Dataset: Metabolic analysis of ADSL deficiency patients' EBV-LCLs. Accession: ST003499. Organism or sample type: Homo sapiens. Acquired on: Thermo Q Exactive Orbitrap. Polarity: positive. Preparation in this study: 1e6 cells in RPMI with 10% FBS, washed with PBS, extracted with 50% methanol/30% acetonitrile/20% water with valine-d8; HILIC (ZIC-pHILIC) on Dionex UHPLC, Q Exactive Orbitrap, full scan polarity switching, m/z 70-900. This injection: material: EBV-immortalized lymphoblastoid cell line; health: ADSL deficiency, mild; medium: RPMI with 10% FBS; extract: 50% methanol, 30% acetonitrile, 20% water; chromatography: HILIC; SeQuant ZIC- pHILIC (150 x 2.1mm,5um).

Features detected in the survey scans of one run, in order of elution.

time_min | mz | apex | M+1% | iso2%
10.53 | 243.134 | 9.4e4 | - | -
10.53 | 206.102 | 9.0e4 | - | -
10.53 | 232.118 | 8.8e4 | - | -
10.53 | 335.158 | 8.2e4 | - | -
10.53 | 179.107 | 7.5e4 | - | -
10.55 | 637.135 | 4.7e5 | 21 | -
10.55 | 237.911 | 1.1e5 | - | -
10.55 | 113.071 | 9.9e4 | - | -
10.55 | 169.086 | 8.9e4 | - | -
10.57 | 220.082 | 6.4e5 | - | -
10.57 | 212.105 | 5.7e5 | - | -
10.57 | 167.082 | 1.5e5 | - | -
10.57 | 655.154 | 1.4e5 | - | -
10.57 | 364.342 | 1.1e5 | - | -
10.57 | 105.954 | 1.1e5 | - | -
10.57 | 290.161 | 1.0e5 | - | -
10.57 | 520.333 | 9.9e4 | - | -
10.60 | 101.060 | 5.8e5 | - | -
10.60 | 659.138 | 2.3e5 | - | -
10.60 | 242.063 | 1.8e5 | - | -
10.60 | 369.005 | 1.3e5 | - | -
10.60 | 304.162 | 1.3e5 | - | -
10.60 | 117.074 | 1.2e5 | - | -
10.60 | 677.135 | 1.1e5 | - | -
10.60 | 372.187 | 1.1e5 | - | -
10.60 | 254.139 | 1.0e5 | - | -
10.62 | 233.915 | 4.7e5 | - | -
10.62 | 235.913 | 4.6e5 | - | -
10.62 | 191.111 | 3.2e5 | - | -
10.62 | 382.201 | 3.0e5 | - | -
10.62 | 329.174 | 2.9e5 | - | -
10.62 | 295.096 | 2.6e5 | - | -
10.62 | 212.109 | 2.6e5 | - | -
10.62 | 117.066 | 2.0e5 | - | -
10.62 | 147.984 | 1.8e5 | - | -
10.62 | 365.105 | 1.6e5 | - | -
10.62 | 245.059 | 1.5e5 | - | -
10.62 | 246.134 | 1.4e5 | - | -
10.62 | 353.058 | 1.3e5 | - | -
10.62 | 201.160 | 1.2e5 | - | -
10.64 | 541.162 | 6.8e5 | 23 | -
10.64 | 233.059 | 4.3e5 | - | -
10.64 | 637.158 | 4.2e5 | - | -
10.64 | 235.634 | 3.5e5 | - | -
10.64 | 389.178 | 2.1e5 | - | -
10.64 | 77.022 | 2.0e5 | - | -
10.64 | 152.071 | 1.7e5 | - | -
10.64 | 350.326 | 1.4e5 | - | -
10.64 | 291.065 | 1.2e5 | - | -
10.64 | 229.118 | 1.1e5 | - | -
10.66 | 615.175 | 3.9e5 | 21 | -
10.66 | 212.178 | 2.3e5 | - | -
10.66 | 306.076 | 2.2e5 | - | -
10.66 | 162.022 | 2.0e5 | - | -
10.66 | 213.123 | 1.8e5 | - | -
10.68 | 352.055 | 7.5e5 | - | -
10.68 | 346.047 | 5.6e5 | - | -
10.68 | 423.183 | 4.6e5 | - | -
10.68 | 148.109 | 4.5e5 | - | -
10.68 | 196.080 | 2.9e5 | - | -
10.68 | 257.149 | 2.5e5 | - | -
10.68 | 308.067 | 2.4e5 | - | -
10.68 | 176.092 | 2.3e5 | - | -
10.68 | 239.149 | 2.2e5 | - | -
10.68 | 258.110 | 2.2e5 | - | -
10.70 | 213.094 | 5.9e5 | - | -
10.70 | 311.090 | 3.9e5 | - | -
10.70 | 388.254 | 3.2e5 | - | -
10.70 | 190.127 | 3.2e5 | - | -
10.70 | 103.955 | 2.4e5 | - | -
10.70 | 401.195 | 1.6e5 | - | -
10.70 | 131.047 | 1.5e5 | - | -
10.70 | 386.192 | 8.3e4 | - | -
10.72 | 172.060 | 3.0e5 | - | -
10.72 | 252.108 | 2.9e5 | - | -
10.72 | 227.034 | 2.1e5 | - | -
10.72 | 168.069 | 2.1e5 | - | -
10.72 | 161.092 | 1.7e5 | - | -
10.72 | 361.172 | 1.4e5 | - | -
10.74 | 149.058 | 7.5e5 | - | -
10.74 | 686.098 | 5.0e5 | - | -
10.74 | 428.037 | 3.7e5 | - | -
10.74 | 400.244 | 3.4e5 | - | -
10.74 | 212.010 | 2.4e5 | - | -
10.74 | 73.790 | 1.6e5 | - | -
10.74 | 162.984 | 1.5e5 | - | -
10.74 | 268.061 | 1.5e5 | - | -
10.74 | 73.789 | 1.2e5 | - | -
10.76 | 190.071 | 7.3e5 | - | -
10.76 | 195.088 | 5.5e5 | - | -
10.76 | 189.087 | 4.2e5 | - | -
10.76 | 131.034 | 4.1e5 | - | -
10.76 | 148.071 | 4.0e5 | - | -
10.76 | 148.069 | 4.0e5 | - | -
10.76 | 170.042 | 3.8e5 | - | -
10.76 | 148.046 | 2.3e5 | - | -
10.76 | 212.112 | 2.2e5 | - | -
10.76 | 228.123 | 1.8e5 | - | -
10.76 | 273.167 | 1.8e5 | - | -
10.76 | 148.083 | 1.7e5 | - | -
